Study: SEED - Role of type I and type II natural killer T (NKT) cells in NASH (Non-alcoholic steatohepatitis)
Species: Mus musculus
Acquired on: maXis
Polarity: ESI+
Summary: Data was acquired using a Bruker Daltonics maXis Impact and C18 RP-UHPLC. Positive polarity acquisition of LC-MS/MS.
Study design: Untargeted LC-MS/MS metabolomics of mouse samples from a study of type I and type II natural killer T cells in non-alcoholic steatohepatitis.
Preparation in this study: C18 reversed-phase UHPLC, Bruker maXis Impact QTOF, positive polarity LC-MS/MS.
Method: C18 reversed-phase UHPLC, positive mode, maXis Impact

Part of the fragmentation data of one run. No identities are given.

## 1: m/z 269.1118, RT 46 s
Top: 152.0561. Mid: 135.0294,136.0751,137.0457,153.0585. Low: 110.0344,110.0697,122.0582,123.0433,128.0448,147.0447,150.0572,153.0398,156.0791,165.0550,166.0583,182.0788,216.9400.

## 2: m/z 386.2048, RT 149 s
Top: 252.0735. High: 129.1016. Mid: 86.0977,136.0621,158.0938,162.0760,188.0577,192.0519,206.0685,213.0877,234.0626,345.1408. Low: 124.0414,159.0793,187.0716,201.1209,217.1181,237.1184,253.0753,318.9010,336.9115.

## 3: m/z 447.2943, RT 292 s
Top: 447.2931. Low: 132.1018.

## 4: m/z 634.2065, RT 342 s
Top: 536.2387. High: 537.2413. Mid: 484.2509,520.2758,554.2472. Low: 86.0984,120.0793,148.0027,233.1652,395.2610,396.2630,485.2435,502.2608,521.2754,522.2664,534.2255,535.2213,538.2454,539.2825,540.2611,542.2556.

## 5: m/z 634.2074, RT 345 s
Top: 536.2392. High: 537.2420. Mid: 502.2674,520.2722,554.2508. Low: 86.0965,148.0032,162.0607,246.0376,395.2584,396.2628,484.2550,485.2576,503.2686,518.2303,521.2725,534.2243,538.2346,538.2820,540.2446,555.2498,632.4999.

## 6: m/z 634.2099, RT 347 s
Top: 536.2393. High: 537.2441. Mid: 148.0060,484.2506,502.2607,520.2729. Low: 233.1682,395.2640,462.2709,485.2643,503.2700,518.2261,520.2228,521.2819,522.2543,534.2247,536.1412,538.2501,539.2335,554.2504,555.2532,632.3992.

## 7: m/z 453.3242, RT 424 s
Top: 453.3252. Mid: 115.0376. Low: 161.1363,361.2820.

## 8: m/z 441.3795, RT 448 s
Top: 95.0867,135.1186,161.1350,163.1505,175.1506,203.1821,229.1987. High: 107.0868,109.1025,119.0871,121.1025,133.1033,147.1190,149.1348,159.1188,177.1663,189.1663,201.1666,215.1825,221.1928,247.2094,423.3680.

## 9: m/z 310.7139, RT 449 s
Top: 240.1671. High: 231.1617. Mid: 93.0713,107.0870,109.1024,121.1023,135.1190,249.1725. Low: 81.0714,95.0866,97.9927,119.0867,123.1188,133.1034,147.1187,159.1181,161.1353,173.1356,175.1508,205.1469,211.1469,222.1578.

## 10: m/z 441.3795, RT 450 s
Top: 95.0867,135.1187,161.1350,163.1503,203.1823,229.1984. High: 107.0870,109.1028,119.0873,121.1027,123.1182,133.1031,147.1191,149.1346,159.1194,175.1508,177.1663,187.1505,189.1665,201.1669,215.1829,423.3690.

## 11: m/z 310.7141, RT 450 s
Top: 240.1674. High: 231.1615. Mid: 107.0873,121.1010,133.1029,135.1192,175.1512,249.1714. Low: 93.0719,95.0873,97.9923,109.1027,119.0879,123.1187,145.1043,147.1185,149.1346,161.1363,177.1669,205.1441,215.1827,222.1556.

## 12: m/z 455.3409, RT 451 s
Top: 455.3409. Mid: 115.0377. Low: 96.0896,175.1505,245.1616,387.2633,405.2779.

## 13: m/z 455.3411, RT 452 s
Top: 455.3428. Mid: 115.0380,387.2687. Low: 109.1011,363.2905,369.2550,405.2779,406.2793.

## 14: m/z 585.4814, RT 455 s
Top: 279.2359. Mid: 123.1180,261.2251,280.2407,297.2480. Low: 81.0709,95.0871,109.1027,121.1028,135.1193,137.1344,147.1184,151.1147,161.1351,165.1316,217.1989,235.2104,243.2142,253.2203,262.2285,561.3542,567.4749.

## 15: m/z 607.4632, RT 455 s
Top: 607.4649. Mid: 337.2404. Low: 165.0957,279.2401,293.2180,338.2412,355.2377,605.4404.

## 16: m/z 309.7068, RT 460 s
Top: 239.1609. High: 230.1538,248.1665,257.1721. Mid: 97.9920,105.0722,107.0877,109.1026,119.0865,121.1034,131.0853,133.1045,135.1192,145.1027,147.1202,149.1352,159.1208,161.1355,173.1372,181.1086,242.1669,266.1761.

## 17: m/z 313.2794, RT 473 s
Top: 95.0870. High: 81.0716,83.0872,93.0713,97.1032,105.0714,107.0869,109.1031,119.0873,121.1030,123.1182,133.1026,135.1189,147.1197,161.1349. Mid: 67.0560,69.0722,91.0550,97.0666,111.0815,149.1353,163.1519.

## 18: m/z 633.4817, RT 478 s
Top: 337.2415. High: 633.4808. Mid: 319.2298,338.2428. Low: 121.1001,320.2342,339.2522,355.2350,631.4237.

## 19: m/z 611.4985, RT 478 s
Top: 279.2373. High: 261.2247. Mid: 123.1197,280.2434,297.2477. Low: 85.0685,95.0889,109.1026,121.1030,135.1205,137.1385,147.1192,149.1336,153.1294,155.1071,161.1346,165.0933,201.1657,209.1612,237.1894,243.2142,593.4949.

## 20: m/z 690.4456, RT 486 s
Top: 690.4453. Low: 689.4615,690.3768.

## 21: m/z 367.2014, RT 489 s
Top: 367.2021. Mid: 123.0150. Low: 97.9699,128.9851,215.0595,227.0623,255.0965,267.0972.

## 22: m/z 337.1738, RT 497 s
Top: 189.0098. High: 131.0023,140.9881,143.0036,157.0182,169.0179,174.9931,183.0351,185.0140,199.0044,203.0255. Mid: 144.9956,153.0247,155.0019,167.0115,167.0392,170.9986,191.0067,199.0290,201.0072,225.0439,319.2014.

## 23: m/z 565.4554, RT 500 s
Top: 565.4547. Mid: 293.2141,295.2305. Low: 83.0860,123.1190,161.1384,245.2315,246.2367,264.2455,294.2186,296.2354,562.4990,563.4101,563.4451.

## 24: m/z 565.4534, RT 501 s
Top: 565.4573. High: 563.4391. Mid: 293.2140,295.2335,563.3761. Low: 294.2163,296.2362,563.2667.

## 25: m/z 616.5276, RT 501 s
Top: 279.2375. High: 337.2416. Mid: 95.0869,109.1026,123.1196,137.1349,217.1999,235.2100,253.2210,261.2249,280.2407,285.2474,297.2486. Low: 121.1039,135.1199,147.1190,151.1514,153.1322,161.1360,165.1306,236.2133,243.2142.

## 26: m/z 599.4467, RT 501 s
Top: 279.2375,337.2117. Mid: 123.1188,217.1996,235.2103,243.2166,261.2245,280.2408,297.2477,319.2003,338.2151,355.2250. Low: 81.0720,95.0857,109.1029,135.1208,137.1352,149.1358,161.1360,179.1465,253.2207,298.2538.

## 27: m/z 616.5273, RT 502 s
Top: 279.2365,337.2412. High: 235.2091. Mid: 95.0870,109.1025,121.1028,123.1182,135.1204,137.1351,147.1200,217.1992,253.2227,261.2260,280.2406,285.2477,297.2483,307.2321. Low: 107.0870,153.1317,243.2162,262.2310,540.0192.

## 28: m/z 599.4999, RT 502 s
Top: 279.2377,337.2132. Mid: 95.0871,123.1185,135.1183,217.1997,235.2099,261.2262,280.2394,285.2460,297.2484,319.2004,338.2130,355.2208. Low: 83.0867,97.1028,109.1039,121.1052,149.1356,161.1366,253.2186,309.2847.

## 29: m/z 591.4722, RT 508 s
Top: 591.4723. Mid: 293.2151. Low: 294.2166,310.3141,321.2468,322.2532.

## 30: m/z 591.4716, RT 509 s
Top: 591.4728. High: 533.2663. Mid: 293.2155,321.2487,534.2751. Low: 164.0115,294.2183,322.2511,337.2128,460.2337,461.2504,492.2650,505.2343,535.2771,565.2909,575.2740.

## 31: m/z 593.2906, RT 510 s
Top: 593.2894. Mid: 533.2661. Low: 293.2166,310.3192,321.2455,447.2270,460.2385,461.2422,462.2493,477.2373,493.2707,505.2373,506.2414,520.2592,534.2686,535.2748,564.2476,565.2878,566.2835,578.2628,591.2689,591.4735.

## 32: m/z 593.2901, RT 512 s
Top: 593.2904. Mid: 533.2676. Low: 294.2213,310.3149,431.1934,459.2240,460.2411,461.2373,505.2365,533.2003,534.2743,535.2843,565.2996,566.3024,591.4723.

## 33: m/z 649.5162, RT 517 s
Top: 337.2426,647.4995,649.5176. Mid: 338.2505,351.2599. Low: 309.2850,310.1643,321.2376,333.2465,334.2509,349.2477,352.2639,647.3640.

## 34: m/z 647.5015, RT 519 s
Top: 337.2426. High: 647.5023. Mid: 333.2473,338.2450. Low: 309.2840,334.2502,339.2480.

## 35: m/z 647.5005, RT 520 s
Top: 337.2429. High: 647.5022. Mid: 333.2488,338.2465. Low: 334.2542,339.2465.

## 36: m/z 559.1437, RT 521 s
Top: 559.1441. Mid: 223.0679,225.0660,301.0660,357.0730. Low: 224.0667,226.0523,283.0535,285.0168,299.0670,300.0684,355.0776,358.0775,557.2644.

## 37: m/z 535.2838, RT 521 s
Top: 535.2828. Low: 142.0279,225.0517,298.2788,299.0703,355.0744,356.0775,434.2558,435.2297,435.2658,437.2723,447.2289,448.2311,449.2497,506.2474,507.2880,508.2893,509.3043,510.3088,533.2667.

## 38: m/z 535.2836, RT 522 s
Top: 535.2832. Mid: 507.2868. Low: 142.0315,285.0135,435.2646,436.2686,437.2826,447.2293,448.2281,449.2466,462.2458,463.2881,497.2894,506.2402,507.2155,508.2628,509.2534,509.3067,510.3088,519.2867,520.2581,533.2662.

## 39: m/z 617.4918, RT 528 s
Top: 319.2320,321.2473. High: 617.4885. Mid: 320.2346,322.2500,540.0175. Low: 289.9470,319.1584,331.9611,333.9540,336.1976,393.9781,413.9840,455.9999,457.9940,476.0025,477.9969,558.0327,615.4272,615.4655,615.5963.

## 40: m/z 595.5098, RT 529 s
Top: 279.2386. High: 261.2282. Mid: 81.0727,95.0879,97.1040,109.1036,121.1037,123.1190,135.1215,147.1207,149.1362,161.1367,179.1469,243.2175,262.2319,263.2426,280.2435,281.2547,297.2522,310.3163. Low: 137.1364,223.1727.

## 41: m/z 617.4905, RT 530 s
Top: 319.2328. High: 321.2480,617.4882. Mid: 320.2354,322.2546,540.0181,615.5949. Low: 323.2522,331.9564,373.9695,393.9807,413.9843,415.9849,455.9910,457.9995,476.0174,477.9968,558.0282,614.4557,615.4258.

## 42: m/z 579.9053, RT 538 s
Top: 87.0461. Mid: 81.0750,135.1220,161.1383,261.2256,279.2393,417.2531,559.3833,559.8915. Low: 123.1203,175.1401,359.2121,577.4999.

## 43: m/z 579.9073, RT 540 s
Top: 87.0457. High: 559.3748. Mid: 145.0871,203.1316,559.8876,577.3600.

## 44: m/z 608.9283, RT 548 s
Top: 87.0457. Mid: 115.0775,145.0903,175.1365,203.1311,588.4030,607.3081.

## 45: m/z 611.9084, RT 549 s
Top: 611.9081. High: 87.0463. Low: 203.1351,279.2393,283.2690,341.2052,475.2993,515.3353,533.2681,588.4037,588.8947,589.4018,608.3159.

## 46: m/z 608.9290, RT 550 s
Top: 607.3095. High: 87.0469. Mid: 547.2819. Low: 88.0499,117.0956,184.8922,203.1344,311.3077,359.2124,460.2451,533.3508,548.2916,588.3972,588.9034,607.2143.

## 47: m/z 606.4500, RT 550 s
Top: 87.0468,547.2897. Mid: 117.0946,175.1386,203.1317,233.1819,548.2901,603.4213. Low: 261.1765.

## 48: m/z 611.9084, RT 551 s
Top: 611.9084. Mid: 87.0466,608.3126,609.3209. Low: 109.1044,203.1308,279.2421,283.2704,417.2628,475.3032,588.4106,588.9089.

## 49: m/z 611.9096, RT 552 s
Top: 611.9075. High: 87.0465. Mid: 279.2397,588.4128,588.9045,609.3191. Low: 261.2251,311.3005,417.2609,591.3884,608.3192.

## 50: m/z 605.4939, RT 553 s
Top: 605.4935. Mid: 307.2325,321.2495. Low: 87.0472,308.2342,322.2574,547.2875,603.4280.

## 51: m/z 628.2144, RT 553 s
Top: 355.0800. High: 223.0697,285.0179,299.0707,356.0786. Mid: 224.0706,225.0506,281.0588,300.0712,357.0791,359.0381,360.0392,371.1114,372.1145,429.1013. Low: 73.0495,167.0603,286.0194,297.0918,301.0675,358.0815,373.0954.

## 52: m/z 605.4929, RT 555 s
Top: 605.4937. Mid: 307.2339. Low: 87.0468,184.8941,308.2372,309.2420,321.2486,322.2564,547.2986,603.3751,603.4274.

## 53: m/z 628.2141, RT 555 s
Top: 355.0806. High: 223.0708,285.0172,299.0713,356.0820. Mid: 73.0504,225.0513,286.0175,300.0709,357.0777,359.0389,371.1127. Low: 91.0597,224.0694,281.0591,287.0185,297.0891,341.0292,360.0379,372.1115,429.0989,430.1053.

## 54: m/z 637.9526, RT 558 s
Top: 87.0472. High: 203.1334. Mid: 117.0959,145.0930,158.9665,175.1422,341.2018,417.2610,475.3081,538.5339,617.4239,635.1694.

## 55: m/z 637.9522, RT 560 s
Top: 87.0463. Mid: 117.0940,203.1342,226.9591,359.2149,617.4283,617.9307,618.4355. Low: 145.0898,158.9703,175.1379,184.0768,184.8956,200.1301,233.1831,261.1762,309.3316,417.2573,475.2981,515.3440,591.3867,617.3776.

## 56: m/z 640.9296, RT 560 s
Top: 640.9327. High: 87.0469. Low: 145.0925,157.1322,203.1330,261.1797,310.3189,341.2061,359.2130,417.2621,475.2998,515.3331,533.3513,588.9107,617.4268,617.9266,618.4254.

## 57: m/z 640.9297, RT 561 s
Top: 640.9334. High: 87.0471. Low: 81.0324,145.0901,184.8943,200.1309,203.1338,310.3227,341.2025,533.3493,588.9055,591.3938,617.4368,617.9309,618.4227.

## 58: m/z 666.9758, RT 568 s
Top: 87.0471. Mid: 117.0950,203.1362,261.1729,475.3074,646.4484. Low: 81.0328,88.0502,145.0937,175.1358,204.1334,233.1821,341.1935,352.8501,473.2922.

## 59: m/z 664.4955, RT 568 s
Top: 87.0473. Mid: 175.1389,203.1359,646.4510. Low: 157.1262,229.1547,261.1803,319.2266,359.2174,399.2476,417.2609,591.3911,646.9433.

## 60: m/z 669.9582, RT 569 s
Top: 669.9543. High: 87.0471. Low: 139.0788,145.0926,158.9697,200.1304,203.1355,226.9634,255.1623,261.1806,319.2266,341.1979,373.2492,417.2593,475.3011,533.3534,591.3915,599.4407,646.4435,646.9403,647.4557,649.4320.

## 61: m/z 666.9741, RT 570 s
Top: 87.0469. Mid: 117.0950,203.1352,646.4482,646.9545. Low: 88.0498,99.0851,115.0786,145.0916,175.1387,233.1760,261.1785,262.1780,399.2442,417.2627,475.3023,533.3313,647.4114,649.4467.

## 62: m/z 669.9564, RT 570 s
Top: 669.9549. High: 87.0471. Low: 88.0514,117.0951,145.0911,200.1292,203.1358,261.1778,341.2094,417.2598,475.3055,533.3431,591.4005,646.4525,646.9519,647.4488,649.4442,667.1310.

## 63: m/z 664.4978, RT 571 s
Top: 87.0468. Mid: 117.0947,145.0882,203.1350. Low: 81.0334,88.0507,158.9711,175.1386,233.1800,399.2545,417.2631,475.3086,533.3484,646.4480,646.9586,661.4769.
